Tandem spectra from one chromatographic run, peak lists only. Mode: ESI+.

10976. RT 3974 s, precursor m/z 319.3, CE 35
- dominant [>50%]: 301.3
- major [15-50%]: 283.3
- minor [4-15%]: 265.3

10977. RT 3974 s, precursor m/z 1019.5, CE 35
- dominant [>50%]: 1002.3; 858.3
- major [15-50%]: 890.0; 840.2; 710.4; 311.1
- minor [4-15%]: 944.5; 890.7; 728.3; 312.1

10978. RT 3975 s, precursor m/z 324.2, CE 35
- dominant [>50%]: 268.1
- trace [<4%]: 212.1

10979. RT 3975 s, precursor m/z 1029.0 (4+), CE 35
- dominant [>50%]: 689.0; 687.3
- major [15-50%]: 1168.1; 924.7; 854.1; 789.3; 746.9; 720.5; 696.4; 674.1

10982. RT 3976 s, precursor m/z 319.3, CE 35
- dominant [>50%]: 301.3
- major [15-50%]: 283.3
- trace [<4%]: 265.3

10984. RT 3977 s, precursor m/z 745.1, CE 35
- dominant [>50%]: 704.0
- major [15-50%]: 721.4
- trace [<4%]: 722.1; 571.8

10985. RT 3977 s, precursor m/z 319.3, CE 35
- dominant [>50%]: 302.3
- major [15-50%]: 301.4; 284.3
- minor [4-15%]: 283.2
- trace [<4%]: 266.3

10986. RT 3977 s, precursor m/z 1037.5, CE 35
- dominant [>50%]: 1019.3
- major [15-50%]: 1001.3
- minor [4-15%]: 983.3; 956.0; 939.1; 875.5; 872.4; 785.5; 695.2; 381.1

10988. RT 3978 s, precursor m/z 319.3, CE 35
- dominant [>50%]: 301.2
- major [15-50%]: 283.3
- minor [4-15%]: 265.3
- trace [<4%]: 282.5

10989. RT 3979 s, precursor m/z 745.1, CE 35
- dominant [>50%]: 704.0
- major [15-50%]: 721.4
- minor [4-15%]: 722.1; 673.7
- trace [<4%]: 571.8

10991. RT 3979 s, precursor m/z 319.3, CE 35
- dominant [>50%]: 302.3
- major [15-50%]: 301.4; 284.4
- minor [4-15%]: 283.3; 266.4

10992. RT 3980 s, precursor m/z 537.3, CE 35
- dominant [>50%]: 373.3
- minor [4-15%]: 355.2
- trace [<4%]: 519.1; 491.4; 391.4; 327.3; 311.2; 267.3; 215.3

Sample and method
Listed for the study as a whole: Petroselinum crispum, blank sample
Instrument: LTQ-FT (Thermo Fisher Scientific)
Sample: treatment: greenhouse grown, 15N labeled; cultivar: Paramount; organism: Petroselinum crispum; tissue: shoot
Title: LC-MS analysis of parsley
